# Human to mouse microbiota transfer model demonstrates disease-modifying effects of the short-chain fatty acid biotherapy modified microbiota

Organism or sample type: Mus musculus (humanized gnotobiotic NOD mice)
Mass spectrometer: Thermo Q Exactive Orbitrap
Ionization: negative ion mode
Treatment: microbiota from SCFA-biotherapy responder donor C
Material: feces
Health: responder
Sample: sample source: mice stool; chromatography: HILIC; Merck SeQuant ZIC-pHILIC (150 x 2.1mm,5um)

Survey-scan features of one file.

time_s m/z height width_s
475 169.0981 3.3e5 74
475 218.0933 3.0e5 12
475 201.0878 3.0e5 11
476 165.0701 1.6e6 12
476 277.1196 4.8e5 10
476 163.0400 4.6e5 18
476 397.1719 4.6e5 18
476 233.0453 3.6e5 11
476 309.1452 3.5e5 8
476 151.0069 3.4e5 5
476 371.0960 2.8e5 18
476 415.0899 2.8e5 12
477 349.1519 9.4e5 18
477 332.0619 4.5e5 11
477 289.5658 4.5e5 15
477 358.1980 3.7e5 15
477 334.0933 3.1e5 7
477 188.0927 1.7e6 40
477 201.0225 5.0e5 6
477 318.1668 4.4e5 36
477 233.0320 3.4e5 5
478 554.1390 5.4e5 18
478 174.0972 4.4e5 25
478 415.1791 3.6e5 15
478 275.0582 3.6e5 22
478 248.0563 3.3e5 10
479 227.0761 1.3e6 19
479 262.0856 8.8e5 15
479 125.8997 8.7e5 147
479 381.1911 7.0e5 40
479 280.0944 6.0e5 17
479 282.0286 5.1e5 11
479 169.0174 5.0e5 11
479 111.0449 3.8e5 28
479 373.1127 3.7e5 8
479 182.0371 3.6e5 16
479 248.0927 3.3e5 20
479 253.2171 3.2e5 98
479 255.0988 3.0e5 20
479 421.1589 2.8e5 10
479 143.0712 2.7e5 5
480 214.0718 2.7e6 39
480 222.0438 2.5e6 23
480 414.5892 9.7e5 19
480 311.1040 8.7e5 18
480 273.0797 4.8e5 14
480 476.2239 3.3e5 15
480 137.0243 3.0e5 6
480 133.0505 2.6e5 8
481 299.0721 1.4e6 36
481 190.0328 1.3e6 14
481 266.0894 7.7e5 15
481 326.0879 6.4e5 25
481 157.0618 5.9e5 12
481 428.0850 4.1e5 34
481 191.0357 3.2e5 9
481 218.0752 3.1e5 5
481 153.0191 2.8e5 9
482 123.9019 1.3e6 151
482 633.2938 8.7e5 26
482 106.0410 7.5e5 10
482 328.0854 4.5e5 19
482 96.9696 3.4e5 24
482 473.3627 3.0e5 33
482 221.0663 2.7e5 9
482 240.0986 2.5e5 6
483 212.0327 2.3e6 14
483 238.0353 2.1e6 13
483 144.0452 2.0e6 13
483 414.0871 1.9e6 19
483 379.0976 4.9e5 17
483 131.0373 4.5e5 11
483 207.0509 3.6e5 13
483 348.1085 3.3e5 10
483 156.0600 2.7e5 6
483 287.1257 2.3e5 5
484 595.1297 1.5e6 23
484 829.1811 8.7e5 18
484 297.5631 6.7e5 25
484 610.2343 6.6e5 19
484 221.0125 5.9e5 13
484 154.9808 5.6e5 50
484 193.0173 5.2e5 15
484 342.1185 4.8e5 115
484 257.1143 4.3e5 28
484 172.0402 3.8e5 6
484 291.1345 3.3e5 15
484 302.0878 2.7e5 10
485 258.1446 8.9e5 53
485 251.0230 5.1e5 36
485 255.0704 3.9e5 18
485 226.1083 3.5e5 34
485 267.1351 3.2e5 23
485 85.0293 3.2e5 9
485 246.0441 3.2e5 8
485 232.0469 3.1e5 15
485 243.0978 2.8e5 10
486 311.0767 1.4e6 15
486 280.2361 1.2e6 79
486 283.2643 8.0e5 27
486 189.0451 6.9e5 9
486 205.0352 4.5e5 15
486 177.0404 4.4e5 22
486 320.1344 4.0e5 17
486 403.1229 3.6e5 15
486 303.1449 3.1e5 64
486 297.0614 2.4e6 22
486 298.5709 9.1e5 52
486 241.2172 9.1e5 124
486 351.1813 4.6e5 15
486 596.1326 4.2e5 16
486 117.0192 4.2e5 10
486 223.0722 3.6e5 38
486 375.1554 2.9e5 11
486 320.1138 2.5e5 5
487 184.1090 2.6e6 13
487 217.0909 8.1e5 32
487 152.9862 6.4e5 14
487 363.5722 4.0e5 15
487 185.0817 3.6e5 27
487 116.0715 2.5e5 8
487 265.0710 2.4e5 9
488 206.0126 1.8e6 12
488 245.0123 7.4e5 14
488 260.0769 4.3e5 29
488 278.1148 3.7e5 26
489 311.1245 2.4e6 30
489 210.0882 2.0e6 13
489 237.0991 8.9e5 20
489 258.0625 8.7e5 14
489 301.0921 8.3e5 27
489 111.0198 4.8e5 15
489 337.1401 3.9e5 44
489 226.1194 3.4e5 13
489 275.0921 3.2e5 14
489 211.0977 2.9e5 12
489 304.1041 2.8e5 23
489 170.0820 2.8e5 7
490 175.0246 1.6e6 15
490 339.1809 1.3e6 19
490 139.0035 1.2e6 29
490 114.0685 9.9e5 15
490 162.0559 8.4e5 15
490 199.0721 6.4e5 42
490 215.1035 3.5e5 35
490 230.1479 3.1e5 10
490 302.0345 2.8e5 14
491 209.0123 2.4e6 60
491 242.0667 2.4e6 25
491 227.0671 8.8e5 34
491 728.1505 5.4e5 11
491 218.0127 4.5e5 14
491 679.3677 3.2e5 18
491 283.0944 2.8e5 5
491 118.9807 2.7e5 11
491 353.1352 2.7e5 9
492 255.0879 1.5e6 23
492 675.3888 1.3e6 23
492 152.0715 5.9e5 19
492 359.0968 5.3e5 28
492 180.0301 4.8e5 15
492 281.1135 3.0e5 25
492 380.1349 2.9e5 9
493 265.0926 1.1e6 22
493 250.0832 2.9e5 13
493 342.1668 2.8e5 10
494 229.1442 2.1e6 28
494 217.1191 1.9e6 43
494 285.0560 1.3e6 17
494 379.1764 7.0e5 22
494 439.1713 5.5e5 51
494 321.1451 4.6e5 15
494 331.0825 4.4e5 18
494 373.1113 3.8e5 15
494 161.0589 3.4e5 10
495 247.0611 4.6e5 15
495 267.0179 3.6e5 20
495 215.0925 3.3e5 4
495 253.0831 2.6e5 13
496 176.0750 2.2e6 17
496 145.0141 1.4e6 14
496 260.9589 6.4e5 14
496 421.1611 3.5e5 59
496 109.0293 3.2e5 25
496 258.9610 7.6e5 13
496 222.1245 7.0e5 28
496 162.0229 4.8e5 16
496 301.0359 4.7e5 37
496 134.0470 4.3e5 10
496 136.0403 2.8e5 14
497 224.0667 4.0e5 30
497 314.1242 3.2e5 8
497 161.0314 3.0e5 5
497 314.0878 3.0e5 7
497 185.0091 2.5e5 9
497 236.0232 2.4e5 14
497 301.1657 2.3e5 16
498 202.0718 1.5e6 72
498 247.0279 5.4e5 38
498 205.0174 3.9e5 8
